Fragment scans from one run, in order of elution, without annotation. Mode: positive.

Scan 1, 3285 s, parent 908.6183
[287.0990, 285]
[308.2596, 136]
[390.3594, 81]
[429.1947, 135]
[429.9539, 88]
[431.3408, 72]
[500.2068, 81]
[502.7266, 141]
[504.4114, 229]
[584.7825, 187]
[587.7844, 216]
[601.8237, 105]
[603.7726, 107]
[625.4752, 175]
[626.3864, 113]
[631.7712, 109]
[667.7622, 91]
[668.4301, 91]
[670.7700, 92]
[681.7136, 70]
[723.7035, 164]
[742.8552, 83]
[767.6449, 260]
[768.6012, 140]
[785.9965, 112]
[795.6731, 76]
[808.6945, 85]
[813.5309, 110]
[815.0403, 182]
[832.1504, 74]
[848.6649, 999]
[849.7235, 150]
[850.8456, 108]
[873.7559, 237]
[890.9478, 508]
[891.7417, 377]

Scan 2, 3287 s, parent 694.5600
[124.9996, 42]
[184.0728, 999]
[185.0765, 267]
[186.0773, 126]

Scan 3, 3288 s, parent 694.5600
[184.0338, 999]
[185.0120, 300]
[186.0071, 106]
[651.5471, 26]

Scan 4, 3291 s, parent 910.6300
[283.0367, 377]
[431.4676, 37]
[458.3760, 34]
[502.4260, 58]
[506.1136, 35]
[575.5756, 74]
[603.6079, 114]
[605.6143, 105]
[607.6788, 33]
[611.7224, 57]
[612.6085, 77]
[627.3865, 38]
[629.6591, 107]
[631.6931, 50]
[651.6743, 999]
[653.1577, 50]
[669.6354, 80]
[671.7111, 37]
[716.5476, 715]
[717.7462, 55]
[758.7344, 36]
[788.0332, 70]
[805.5045, 36]
[809.4769, 63]
[813.7375, 42]
[824.0057, 37]
[850.7893, 133]
[851.8591, 101]
[852.6686, 81]
[865.7672, 59]
[874.8663, 51]
[877.7352, 58]
[892.6555, 380]
[893.4935, 71]
[894.0958, 105]
[901.4213, 57]

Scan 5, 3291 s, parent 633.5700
[135.0681, 111]
[136.0449, 70]
[137.1019, 58]
[163.0574, 80]
[175.1033, 75]
[177.1157, 94]
[190.2373, 66]
[191.1173, 95]
[192.1527, 81]
[193.1717, 58]
[249.1945, 97]
[250.2609, 123]
[263.1873, 66]
[264.2242, 92]
[266.2519, 73]
[267.2482, 264]
[268.2101, 321]
[269.3071, 95]
[274.3228, 205]
[275.2312, 66]
[278.2724, 70]
[291.2615, 508]
[292.2204, 587]
[293.2030, 358]
[329.2663, 57]
[342.3508, 73]
[343.3647, 55]
[347.3254, 434]
[348.3199, 999]
[349.2824, 585]
[364.3391, 63]
[557.7008, 55]
[558.6580, 176]
[559.5701, 441]
[577.5985, 162]
[615.6541, 125]

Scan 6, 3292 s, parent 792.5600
[184.0792, 33]
[605.6807, 119]
[606.6622, 174]
[607.6552, 999]
[608.5400, 25]

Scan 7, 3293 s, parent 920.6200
[287.0233, 101]
[311.2972, 78]
[339.2635, 88]
[367.3543, 98]
[419.2535, 80]
[488.5293, 101]
[575.6331, 73]
[623.5479, 80]
[629.7081, 156]
[645.3690, 83]
[652.4961, 87]
[742.7717, 71]
[744.8508, 104]
[777.4340, 83]
[780.7366, 95]
[788.0570, 87]
[797.7162, 134]
[800.6460, 83]
[844.6846, 195]
[858.6584, 68]
[860.8070, 264]
[862.7268, 261]
[864.4967, 999]
[865.5519, 73]
[866.9244, 179]
[875.8641, 83]
[876.9525, 95]
[877.7821, 89]
[884.9208, 172]
[885.5995, 198]
[902.0153, 82]
[902.7675, 737]
[903.6542, 257]
[904.3064, 75]
[908.7036, 205]
[914.3822, 83]

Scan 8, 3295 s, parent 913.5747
[265.0687, 26]
[282.9612, 984]
[443.3394, 20]
[629.3665, 27]
[631.6503, 498]
[653.6122, 999]
[654.5182, 25]
[671.6042, 92]

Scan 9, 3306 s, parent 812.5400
[184.0518, 162]
[185.0306, 46]
[207.9676, 836]
[454.2797, 43]
[528.3047, 27]
[605.6354, 781]
[627.6268, 999]
[628.5958, 25]
[645.7041, 52]
[714.6392, 330]
[725.5708, 867]
[726.3522, 39]

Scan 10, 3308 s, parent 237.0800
[116.9678, 845]
[134.9783, 110]
[152.9887, 30]
[195.0357, 999]
[237.0827, 68]

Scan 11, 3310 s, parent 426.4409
[109.1297, 50]
[110.9915, 26]
[121.0872, 39]
[128.1028, 74]
[159.0992, 44]
[254.2821, 39]
[259.3238, 109]
[267.1382, 87]
[277.3025, 69]
[287.2832, 29]
[296.2204, 96]
[298.3525, 42]
[306.1999, 58]
[314.3474, 118]
[316.3546, 65]
[339.3265, 140]
[348.4043, 85]
[350.3095, 60]
[354.3506, 50]
[363.3039, 40]
[365.2858, 63]
[367.2999, 62]
[368.3739, 66]
[370.3250, 51]
[370.9854, 63]
[383.2756, 74]
[384.4127, 188]
[385.3033, 48]
[391.2370, 136]
[395.2279, 117]
[397.1789, 42]
[398.3231, 40]
[403.7378, 26]
[407.9368, 175]
[409.3444, 999]
[410.4530, 62]

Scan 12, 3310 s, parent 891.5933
[317.2062, 27]
[384.2871, 21]
[424.4735, 30]
[482.2927, 31]
[517.4771, 36]
[547.6129, 24]
[583.5635, 96]
[589.4919, 22]
[606.8074, 48]
[607.4264, 161]
[631.6615, 999]
[676.6041, 27]
[677.8802, 24]
[708.3743, 53]
[709.5676, 46]
[723.8870, 54]
[760.8434, 149]
[774.6947, 55]
[778.7944, 27]
[790.7999, 52]
[793.1506, 21]
[793.8165, 27]
[795.1498, 21]
[804.6605, 23]
[806.7673, 507]
[807.6445, 47]
[812.5712, 32]
[815.4535, 73]
[817.6652, 27]
[832.6810, 48]
[847.9697, 28]
[849.5547, 36]
[856.8409, 33]
[862.8243, 38]
[873.6973, 245]
[874.4054, 51]

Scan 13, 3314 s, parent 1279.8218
[516.4890, 28]
[610.6133, 40]
[627.6575, 36]
[691.3617, 31]
[699.5742, 68]
[844.8937, 51]
[915.8842, 76]
[967.1132, 49]
[986.8641, 150]
[987.9513, 299]
[988.9845, 999]
[1221.2382, 48]
[1223.1816, 33]
[1236.6580, 70]
[1261.9557, 170]
[1262.9919, 65]

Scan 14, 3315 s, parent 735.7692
[93.0699, 29]
[124.9985, 30]
[146.9815, 65]
[184.0727, 999]
[185.0764, 235]
[186.0770, 144]
[347.2574, 54]
[349.2743, 22]
[368.3877, 154]
[369.3900, 170]
[390.2795, 23]
[612.4949, 23]

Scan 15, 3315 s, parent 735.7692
[184.0246, 44]
[347.2483, 23]
[350.2714, 28]
[368.4151, 989]
[369.4145, 999]
[376.3119, 50]
[388.2648, 61]
[390.2707, 137]
[612.5735, 58]
[718.6348, 70]
[719.5642, 27]

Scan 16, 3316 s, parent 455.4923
[115.0505, 32]
[167.1837, 27]
[201.1971, 98]
[218.1771, 81]
[227.0975, 34]
[231.1209, 37]
[299.3091, 27]
[311.8668, 26]
[315.3228, 43]
[325.2539, 30]
[338.3312, 43]
[339.3948, 120]
[341.3494, 47]
[343.3716, 34]
[355.4036, 47]
[357.7029, 31]
[367.3150, 26]
[368.3425, 30]
[369.3472, 29]
[379.2260, 24]
[385.4333, 68]
[394.4392, 77]
[395.4232, 999]
[397.4597, 85]
[399.3346, 126]
[402.4217, 51]
[412.4142, 32]
[413.3470, 57]
[419.4336, 36]
[420.4621, 479]
[421.4204, 31]
[425.4590, 74]
[427.2720, 24]
[437.3865, 454]
[438.3503, 397]
[446.1502, 31]

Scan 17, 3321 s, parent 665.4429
[184.1093, 79]
[245.1719, 35]
[352.9868, 42]
[365.4048, 43]
[371.0956, 184]
[409.4276, 43]
[411.3220, 35]
[423.2304, 41]
[425.3718, 41]
[427.3849, 46]
[476.4647, 57]
[519.8519, 35]
[523.6212, 59]
[524.6635, 196]
[534.0128, 73]
[535.5715, 48]
[553.3071, 45]
[566.5900, 66]
[567.4804, 73]
[581.4872, 74]
[591.4986, 91]
[604.5236, 58]
[605.6860, 157]
[606.5283, 44]
[607.5817, 404]
[608.5073, 198]
[609.4525, 325]
[621.6729, 53]
[622.9042, 65]
[629.7001, 157]
[630.5856, 999]
[631.3890, 54]
[633.5919, 84]
[646.9656, 512]
[647.6463, 916]
[648.6757, 505]

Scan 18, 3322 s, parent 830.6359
[184.1270, 329]
[185.0589, 43]
[223.9696, 64]
[228.2158, 33]
[311.3622, 59]
[397.3564, 37]
[423.4019, 32]
[434.3652, 28]
[478.4167, 61]
[518.3870, 51]
[532.2863, 26]
[547.4133, 40]
[548.1902, 47]
[554.7833, 26]
[602.3823, 26]
[605.6233, 23]
[607.6393, 25]
[631.7037, 70]
[643.6010, 52]
[644.6843, 148]
[645.6375, 793]
[647.6088, 210]
[707.4784, 28]
[742.6462, 45]
[743.7181, 377]
[764.5820, 27]
[768.9211, 27]
[770.6965, 164]
[771.6022, 999]
[772.6707, 285]
[786.6362, 91]
[787.5564, 63]
[795.1986, 102]
[812.7504, 294]
[813.7831, 96]
[821.2966, 28]

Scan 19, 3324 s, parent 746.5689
[184.0924, 999]
[339.3387, 42]
[584.6359, 252]
[605.6416, 121]

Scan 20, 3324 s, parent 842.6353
[184.1187, 25]
[655.6464, 103]
[656.7061, 135]
[657.6728, 999]
[783.6456, 25]
[784.6595, 119]
[824.8604, 44]

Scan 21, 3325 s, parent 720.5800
[184.0510, 999]
[185.0142, 208]
[185.9964, 58]
[386.3526, 27]
[579.6210, 64]
[597.5670, 22]
[677.5453, 416]

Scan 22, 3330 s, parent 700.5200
[335.2840, 141]
[336.3045, 234]
[337.2999, 158]
[364.3016, 751]
[365.2875, 999]
[366.2526, 506]
[390.3384, 74]
[391.3018, 98]
[392.2940, 60]
[559.5831, 35]
[681.6264, 72]
[682.6021, 312]

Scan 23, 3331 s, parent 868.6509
[183.9969, 109]
[227.2028, 37]
[294.1436, 58]
[308.1569, 35]
[533.1681, 31]
[572.8076, 28]
[585.3135, 31]
[605.6972, 58]
[608.4446, 51]
[613.5446, 57]
[626.6331, 28]
[628.0657, 32]
[656.5071, 34]
[681.7705, 97]
[682.6635, 125]
[683.7128, 999]
[712.6783, 40]
[723.4462, 35]
[726.6062, 39]
[737.5690, 28]
[742.8120, 29]
[749.8057, 31]
[756.6041, 60]
[781.6779, 84]
[783.6172, 42]
[786.7117, 33]
[792.8730, 92]
[808.5494, 68]
[809.8795, 87]
[810.6564, 810]
[827.8496, 32]
[833.3572, 74]
[834.7759, 41]
[850.7964, 275]
[851.8025, 152]
[862.3530, 42]

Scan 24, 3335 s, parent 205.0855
[60.0800, 27]
[95.0949, 86]
[148.1714, 137]
[149.1669, 999]
[162.1209, 69]
[164.1164, 188]
[176.1517, 43]
[187.1874, 198]

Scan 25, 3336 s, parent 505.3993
[123.1070, 49]
[184.1255, 38]
[209.2047, 25]
[265.3286, 32]
[281.1764, 80]
[283.2702, 156]
[301.2611, 36]
[319.3860, 27]
[323.3534, 28]
[343.1354, 40]
[355.1728, 58]
[363.4082, 59]
[379.3911, 81]
[389.4196, 30]
[391.3948, 36]
[403.3534, 50]
[404.6690, 29]
[418.2820, 37]
[429.5011, 27]
[431.4253, 42]
[445.5043, 129]
[446.4911, 56]
[447.5235, 148]
[449.5312, 50]
[452.8547, 37]
[455.1205, 26]
[462.0262, 56]
[463.4317, 38]
[469.6549, 90]
[473.3639, 25]
[477.9072, 24]
[479.8977, 40]
[487.5152, 999]
[488.4703, 195]
[489.2468, 27]
[497.0878, 176]

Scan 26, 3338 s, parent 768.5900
[184.0593, 203]
[625.6458, 83]
[626.6519, 139]
[627.6003, 999]
[628.3660, 44]
[708.6195, 23]
[709.5692, 84]

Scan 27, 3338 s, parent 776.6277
[120.9657, 22]
[164.0079, 32]
[184.0727, 999]
[185.0764, 244]
[186.0772, 235]
[187.0807, 58]
[591.5323, 83]
[635.4983, 75]

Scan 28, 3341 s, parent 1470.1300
[734.7010, 863]
[735.6461, 999]
[736.6237, 298]
[748.6729, 121]
[749.6656, 161]
[750.6681, 45]
[917.6581, 47]
[918.7494, 60]
[919.7311, 30]
[1410.2179, 39]
[1411.1913, 31]

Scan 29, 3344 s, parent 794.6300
[124.9997, 27]
[146.9814, 402]
[184.0728, 999]
[185.0768, 67]
[186.0777, 26]
[589.5171, 160]
[611.4996, 290]
[735.4900, 58]

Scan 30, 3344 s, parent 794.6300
[184.0230, 83]
[607.7225, 57]
[608.6617, 31]
[609.7094, 96]
[611.5826, 199]
[653.5975, 128]
[734.9683, 71]
[735.5997, 999]
[736.6151, 35]
[776.6759, 27]

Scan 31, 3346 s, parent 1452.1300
[716.6532, 33]
[717.8325, 67]
[718.6614, 999]
[719.7328, 23]
[732.6821, 106]
[734.0028, 24]
[734.6285, 580]
[735.6684, 59]
[748.6443, 141]
[901.6385, 41]
[917.6897, 86]
[1393.2800, 40]

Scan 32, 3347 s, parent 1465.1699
[605.7983, 21]
[674.6495, 33]
[675.6124, 35]
[713.7026, 25]
[730.7305, 27]
[731.7018, 584]
[732.7097, 34]
[734.6763, 710]
[735.6583, 23]
[745.7847, 33]
[748.6979, 83]
[837.8801, 23]
[917.6990, 999]
[918.3440, 27]
[1013.9611, 26]

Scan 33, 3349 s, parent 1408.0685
[591.4794, 37]
[703.4998, 79]
[732.6705, 88]
[734.0948, 98]
[734.8227, 999]
[756.6453, 36]
[769.0557, 56]
[789.8309, 74]
[799.9918, 103]
[810.9415, 110]
[954.8586, 149]
[995.8925, 77]
[1100.0417, 53]
[1116.8907, 92]
[1267.2816, 227]
[1329.1935, 104]
[1390.3142, 290]
[1392.1881, 58]

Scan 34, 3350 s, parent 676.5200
[311.2791, 132]
[312.2667, 200]
[313.2563, 126]
[337.2401, 21]
[364.3025, 613]
[365.2830, 999]
[366.2774, 601]
[391.3738, 22]
[535.5667, 145]
[657.6411, 40]
[658.5938, 275]

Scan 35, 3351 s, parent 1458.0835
[369.1653, 32]
[575.6026, 257]
[577.6725, 29]
[599.5300, 43]
[601.6805, 332]
[602.6818, 32]
[674.6057, 33]
[702.5842, 37]
[711.5792, 57]
[716.6073, 173]
[718.7929, 27]
[719.7964, 57]
[721.7023, 106]
[722.6603, 102]
[724.4365, 131]
[730.7300, 54]
[731.6603, 96]
[734.6700, 999]
[736.0883, 109]
[736.9023, 87]
[740.8021, 81]
[742.6573, 375]
[757.6352, 39]
[767.8667, 27]
[772.6780, 38]
[781.6123, 24]
[782.7407, 359]
[783.8372, 458]
[784.7475, 681]
[920.7966, 44]
[924.9221, 37]
[927.7020, 36]
[1091.6931, 88]
[1358.0018, 44]
[1397.2400, 29]
[1458.0934, 86]

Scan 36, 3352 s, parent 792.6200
[183.9988, 74]
[605.5562, 132]
[606.6240, 143]
[607.5875, 999]
[608.2387, 38]
[612.7357, 49]
[651.5822, 191]
[734.7186, 46]

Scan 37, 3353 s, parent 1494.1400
[734.6520, 949]
[735.6902, 100]
[748.6969, 136]
[760.6617, 999]
[761.6643, 97]
[774.6953, 132]
[917.6965, 63]
[943.7524, 63]
[1435.2341, 48]

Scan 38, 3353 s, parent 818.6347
[184.0918, 43]
[631.6620, 110]
[632.6440, 203]
[633.6902, 999]
[677.7670, 28]
[759.7689, 29]
[760.7007, 214]
[800.6976, 46]

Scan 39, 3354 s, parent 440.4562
[110.1456, 21]
[314.6587, 23]
[326.1397, 28]
[328.3559, 38]
[367.3092, 28]
[380.2848, 25]
[395.9383, 34]
[405.3701, 61]
[422.4918, 999]
[423.3891, 183]

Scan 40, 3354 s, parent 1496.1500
[734.6663, 770]
[735.6660, 910]
[736.6523, 252]
[748.6830, 117]
[749.6755, 139]
[750.6723, 38]
[760.6871, 809]
[761.6661, 999]
[762.6453, 264]
[774.6963, 103]
[775.7112, 161]
[776.6827, 41]
[917.7085, 48]
[918.7415, 59]
[943.7473, 47]
[944.7268, 63]
[945.7645, 26]
[1436.1211, 77]
[1437.1820, 55]

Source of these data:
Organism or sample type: Homo sapiens
Acquired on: LTQ Orbitrap Velos
Study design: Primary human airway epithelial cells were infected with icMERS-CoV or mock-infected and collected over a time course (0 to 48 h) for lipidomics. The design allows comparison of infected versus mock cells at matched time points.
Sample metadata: time: 36 h; material: primary human airway epithelial cells; treatment: mock infection; extract: MPLEx chloroform/methanol, organic phase; method: lipidomics, positive mode, LTQ Orbitrap Velos, HSS T3 column
Title: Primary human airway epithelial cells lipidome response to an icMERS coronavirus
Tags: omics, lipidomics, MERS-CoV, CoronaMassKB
